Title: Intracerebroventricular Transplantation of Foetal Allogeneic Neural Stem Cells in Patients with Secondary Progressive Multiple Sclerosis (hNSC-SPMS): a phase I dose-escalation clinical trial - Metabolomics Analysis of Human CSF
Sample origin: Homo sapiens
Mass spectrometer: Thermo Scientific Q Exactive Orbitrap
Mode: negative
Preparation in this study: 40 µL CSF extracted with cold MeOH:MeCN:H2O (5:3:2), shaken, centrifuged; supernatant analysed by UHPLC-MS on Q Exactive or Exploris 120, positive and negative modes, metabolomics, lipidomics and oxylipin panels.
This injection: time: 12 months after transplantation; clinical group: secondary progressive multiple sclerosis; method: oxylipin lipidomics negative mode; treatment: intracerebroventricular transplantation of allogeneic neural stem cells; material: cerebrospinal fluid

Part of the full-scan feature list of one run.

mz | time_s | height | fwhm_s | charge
451.023 | 286 | 2.8e4 | 2 | -
559.039 | 286 | 2.6e4 | 3 | -
295.032 | 286 | 2.4e4 | 3 | -
569.068 | 286 | 2.1e4 | 2 | -
635.426 | 286 | 4.5e4 | 3 | -
146.922 | 286 | 2.9e4 | 19 | -
455.269 | 286 | 2.8e4 | 2 | -
659.118 | 287 | 1.6e5 | 3 | 1
271.228 | 287 | 9.8e4 | 3 | 1
525.041 | 287 | 9.1e4 | 3 | 1
649.089 | 287 | 6.0e4 | 3 | 1
434.991 | 287 | 3.2e4 | 2 | -
571.047 | 287 | 2.7e4 | 2 | -
613.112 | 287 | 2.3e4 | 2 | -
567.438 | 287 | 3.2e5 | 5 | 1
595.101 | 287 | 2.9e4 | 3 | 1
585.449 | 287 | 2.3e4 | 3 | -
149.071 | 288 | 4.0e4 | 19 | -
744.140 | 288 | 3.9e4 | 1 | -
672.421 | 288 | 3.1e4 | 1 | -
134.035 | 288 | 2.6e4 | 19 | -
450.044 | 288 | 2.3e4 | 2 | -
165.066 | 288 | 2.3e4 | 6 | -
313.042 | 288 | 2.7e5 | 2 | -
493.124 | 288 | 1.9e5 | 2 | 1
685.116 | 288 | 1.1e5 | 2 | -
339.290 | 288 | 8.2e4 | 2 | -
477.075 | 288 | 7.1e4 | 1 | -
443.063 | 288 | 6.4e4 | 2 | -
471.080 | 288 | 5.3e4 | 2 | -
314.042 | 288 | 5.2e4 | 2 | -
687.113 | 288 | 5.0e4 | 1 | -
131.070 | 288 | 3.8e4 | 19 | -
627.496 | 288 | 3.3e4 | 3 | -
395.243 | 288 | 3.1e4 | 1 | -
108.044 | 288 | 3.0e4 | 18 | -
583.433 | 288 | 3.0e4 | 2 | -
407.086 | 288 | 2.4e5 | 2 | -
356.187 | 288 | 6.4e4 | 1 | -
411.158 | 288 | 3.8e4 | 18 | -
527.020 | 289 | 1.3e5 | 3 | -
387.061 | 289 | 1.2e5 | 2 | -
521.083 | 289 | 8.0e4 | 3 | -
529.019 | 289 | 7.4e4 | 1 | -
593.122 | 289 | 6.7e4 | 20 | -
613.076 | 289 | 2.1e5 | 3 | 1
223.677 | 289 | 1.9e5 | 4 | -
206.996 | 289 | 2.6e5 | 4 | -
189.007 | 289 | 2.3e5 | 3 | -
226.007 | 289 | 2.1e5 | 3 | -
431.033 | 289 | 1.3e5 | 4 | -
133.985 | 289 | 1.0e5 | 3 | -
551.147 | 289 | 2.6e5 | 3 | 1
117.054 | 289 | 2.5e5 | 25 | -
169.034 | 289 | 1.7e5 | 3 | -
103.039 | 289 | 1.7e5 | 25 | -
449.044 | 289 | 1.5e5 | 5 | -
227.004 | 289 | 1.4e5 | 3 | -
450.061 | 289 | 1.2e5 | 2 | -
158.977 | 289 | 1.1e5 | 3 | -
132.975 | 289 | 9.1e4 | 4 | -
145.050 | 289 | 7.1e4 | 2 | -
221.048 | 290 | 3.2e5 | 3 | -
210.066 | 290 | 3.0e5 | 4 | -
135.047 | 290 | 2.9e5 | 2 | -
282.995 | 290 | 2.4e5 | 4 | -
147.029 | 290 | 1.3e5 | 3 | -
192.980 | 290 | 1.2e5 | 3 | -
222.317 | 290 | 1.2e5 | 3 | -
223.740 | 290 | 1.2e5 | 2 | -
207.087 | 290 | 1.2e5 | 4 | -
168.019 | 290 | 7.8e4 | 4 | -
118.961 | 290 | 1.6e5 | 2 | -
357.014 | 291 | 2.9e5 | 3 | -
271.013 | 291 | 2.6e5 | 2 | -
377.039 | 291 | 2.4e5 | 2 | -
347.011 | 291 | 2.0e5 | 2 | -
287.062 | 291 | 1.6e5 | 3 | -
242.039 | 291 | 1.5e5 | 4 | -
137.026 | 291 | 1.5e5 | 4 | -
239.669 | 291 | 1.4e5 | 2 | -
307.035 | 291 | 1.4e5 | 2 | -
373.798 | 291 | 1.2e5 | 2 | -
567.143 | 291 | 1.2e5 | 2 | -
284.085 | 291 | 1.0e5 | 2 | -
657.158 | 291 | 9.4e4 | 9 | -
180.972 | 291 | 9.2e4 | 2 | -
526.091 | 291 | 9.0e4 | 2 | -
109.039 | 291 | 8.7e4 | 23 | -
553.146 | 291 | 7.7e4 | 2 | -
101.932 | 291 | 5.3e4 | 3 | -
148.820 | 291 | 1.6e5 | 2 | -
436.083 | 291 | 1.0e5 | 4 | -
223.681 | 291 | 9.0e4 | 3 | -
593.454 | 291 | 1.4e5 | 3 | -
443.030 | 291 | 9.4e4 | 2 | -
565.163 | 291 | 6.7e4 | 2 | -
599.060 | 291 | 6.0e4 | 3 | -
443.349 | 292 | 1.6e5 | 2 | -
659.027 | 292 | 1.0e5 | 3 | 1
